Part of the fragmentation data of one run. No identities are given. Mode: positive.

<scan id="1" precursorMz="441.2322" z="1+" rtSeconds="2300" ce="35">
<mz_array>129.0630 146.8789 192.0984 278.7934 295.0080 308.2659 308.8867 395.0848 422.2553 423.2837</mz_array>
<intensity_array>21 80 4 27 8 30 100 4 13 9</intensity_array>
</scan>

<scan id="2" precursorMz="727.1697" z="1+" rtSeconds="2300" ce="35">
<mz_array>302.1520 317.0972 359.2186 461.2961 479.1754 547.2202 565.1747</mz_array>
<intensity_array>3 100 7 2 65 7 18</intensity_array>
</scan>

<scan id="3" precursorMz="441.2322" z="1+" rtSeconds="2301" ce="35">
<mz_array>129.1070 146.9071 278.8628 294.9998 308.1754 308.9822 397.2595 405.2260 422.3024 423.2385</mz_array>
<intensity_array>17 73 26 8 21 100 3 3 10 11</intensity_array>
</scan>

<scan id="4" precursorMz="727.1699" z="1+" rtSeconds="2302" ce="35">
<mz_array>302.1382 317.1278 359.2093 461.1714 479.1198 547.2302 565.1747</mz_array>
<intensity_array>3 100 9 2 65 8 18</intensity_array>
</scan>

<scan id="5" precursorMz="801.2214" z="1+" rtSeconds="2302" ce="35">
<mz_array>258.0786 286.1507 301.1365</mz_array>
<intensity_array>2 9 100</intensity_array>
</scan>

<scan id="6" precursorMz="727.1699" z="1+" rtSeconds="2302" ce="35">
<mz_array>302.1812 317.1416 318.1832 359.1945 461.1042 479.0952 480.1465 547.2152 565.0679 566.2143</mz_array>
<intensity_array>2 100 6 9 3 71 6 8 20 2</intensity_array>
</scan>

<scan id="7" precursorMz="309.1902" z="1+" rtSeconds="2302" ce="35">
<mz_array>126.9603 129.0479 146.8723 165.0283 263.0000 273.2027 281.1158 290.1315 291.1868 294.1837</mz_array>
<intensity_array>17 49 100 24 14 17 20 11 75 10</intensity_array>
</scan>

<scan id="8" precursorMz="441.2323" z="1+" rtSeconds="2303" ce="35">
<mz_array>129.0168 146.9449 278.3105 279.0745 295.0662 307.6722 308.3503 309.0347 422.2375 423.2585</mz_array>
<intensity_array>22 74 6 22 10 6 43 100 10 17</intensity_array>
</scan>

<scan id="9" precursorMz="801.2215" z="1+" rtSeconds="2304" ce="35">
<mz_array>258.1229 285.9893 301.0997</mz_array>
<intensity_array>2 9 100</intensity_array>
</scan>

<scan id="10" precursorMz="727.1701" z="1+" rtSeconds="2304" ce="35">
<mz_array>302.0865 317.0619 359.1674 479.1387 547.1506 565.1068</mz_array>
<intensity_array>2 100 9 76 8 18</intensity_array>
</scan>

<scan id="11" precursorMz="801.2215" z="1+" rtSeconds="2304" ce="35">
<mz_array>258.0864 286.0690 301.0989 302.2067</mz_array>
<intensity_array>2 10 100 18</intensity_array>
</scan>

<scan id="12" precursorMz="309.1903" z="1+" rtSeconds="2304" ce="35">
<mz_array>111.0387 126.9927 128.9710 147.0169 165.0336 263.1776 281.1356 289.9400 291.0941 293.9495</mz_array>
<intensity_array>11 10 51 100 16 18 15 11 71 17</intensity_array>
</scan>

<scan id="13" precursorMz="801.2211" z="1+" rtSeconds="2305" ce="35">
<mz_array>286.1146 301.1309</mz_array>
<intensity_array>9 100</intensity_array>
</scan>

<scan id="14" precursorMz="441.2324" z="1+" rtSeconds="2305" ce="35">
<mz_array>129.0864 146.9656 279.1325 294.9689 308.1603 308.8734 381.2445 397.4586 422.1847 423.2751</mz_array>
<intensity_array>20 63 15 7 21 100 3 2 7 17</intensity_array>
</scan>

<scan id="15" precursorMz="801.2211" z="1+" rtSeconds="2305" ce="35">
<mz_array>258.0991 286.0399 287.1735 301.1017 302.1426</mz_array>
<intensity_array>2 10 2 100 24</intensity_array>
</scan>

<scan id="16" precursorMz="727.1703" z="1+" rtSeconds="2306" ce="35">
<mz_array>302.0965 317.1052 359.1072 479.1102 547.2176 565.1470</mz_array>
<intensity_array>2 100 7 70 7 16</intensity_array>
</scan>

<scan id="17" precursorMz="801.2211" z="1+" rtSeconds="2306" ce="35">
<mz_array>258.0848 286.0468 287.1064 301.0798 302.1099 303.1351</mz_array>
<intensity_array>3 10 6 100 71 7</intensity_array>
</scan>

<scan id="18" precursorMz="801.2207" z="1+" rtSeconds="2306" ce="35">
<mz_array>286.1025 301.0907</mz_array>
<intensity_array>9 100</intensity_array>
</scan>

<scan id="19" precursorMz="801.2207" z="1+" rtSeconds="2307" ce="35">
<mz_array>258.1376 286.0540 287.0737 301.1113 302.1490</mz_array>
<intensity_array>2 10 2 100 23</intensity_array>
</scan>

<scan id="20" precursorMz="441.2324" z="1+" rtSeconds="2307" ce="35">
<mz_array>129.0424 146.9514 278.9749 295.1403 308.1162 308.9308 341.0934 376.6604 397.1698 423.4021</mz_array>
<intensity_array>17 67 26 13 9 100 6 5 9 21</intensity_array>
</scan>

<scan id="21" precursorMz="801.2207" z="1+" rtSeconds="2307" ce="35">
<mz_array>258.0930 286.1128 287.1175 301.0975 302.1050 303.1092</mz_array>
<intensity_array>2 9 6 100 74 8</intensity_array>
</scan>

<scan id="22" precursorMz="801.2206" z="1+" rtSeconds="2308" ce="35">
<mz_array>286.0667 301.1182</mz_array>
<intensity_array>8 100</intensity_array>
</scan>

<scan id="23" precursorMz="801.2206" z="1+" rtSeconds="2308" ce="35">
<mz_array>258.0662 286.0705 287.0706 301.1193 302.1331</mz_array>
<intensity_array>3 9 3 100 34</intensity_array>
</scan>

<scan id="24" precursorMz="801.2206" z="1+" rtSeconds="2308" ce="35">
<mz_array>258.1232 286.0611 287.1685 301.1310 302.1414 303.1252</mz_array>
<intensity_array>2 7 6 100 70 7</intensity_array>
</scan>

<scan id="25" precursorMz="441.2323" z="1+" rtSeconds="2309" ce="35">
<mz_array>129.0557 146.8361 278.8367 294.9796 308.8083 395.1783 396.4280 405.1447 422.3402 423.3051</mz_array>
<intensity_array>13 46 33 9 100 9 10 15 17 31</intensity_array>
</scan>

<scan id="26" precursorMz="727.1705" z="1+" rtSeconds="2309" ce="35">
<mz_array>302.1777 317.1209 359.2149 461.2220 479.0973 547.2302 565.2271</mz_array>
<intensity_array>2 100 6 3 83 6 14</intensity_array>
</scan>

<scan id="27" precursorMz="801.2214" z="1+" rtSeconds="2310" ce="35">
<mz_array>258.0659 286.1310 301.0828</mz_array>
<intensity_array>2 9 100</intensity_array>
</scan>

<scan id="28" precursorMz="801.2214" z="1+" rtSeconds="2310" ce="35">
<mz_array>286.0527 287.1286 301.1136 302.1186</mz_array>
<intensity_array>9 2 100 19</intensity_array>
</scan>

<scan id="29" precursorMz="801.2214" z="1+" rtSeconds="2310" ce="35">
<mz_array>258.0743 286.1283 287.1267 301.1597 302.1393 303.1198</mz_array>
<intensity_array>3 8 5 100 65 8</intensity_array>
</scan>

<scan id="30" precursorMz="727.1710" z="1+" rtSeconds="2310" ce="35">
<mz_array>317.0830 359.1253 461.2660 479.0822 547.2733 565.2226</mz_array>
<intensity_array>100 8 2 88 6 12</intensity_array>
</scan>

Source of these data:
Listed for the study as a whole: Petroselinum crispum, blank sample
Acquired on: LTQ-FT (Thermo Fisher Scientific)
Sample: cultivar: Paramount; tissue: shoot; treatment: cultivation shelf grown, 34S labeled; organism: Petroselinum crispum
Dataset: LC-MS analysis of parsley
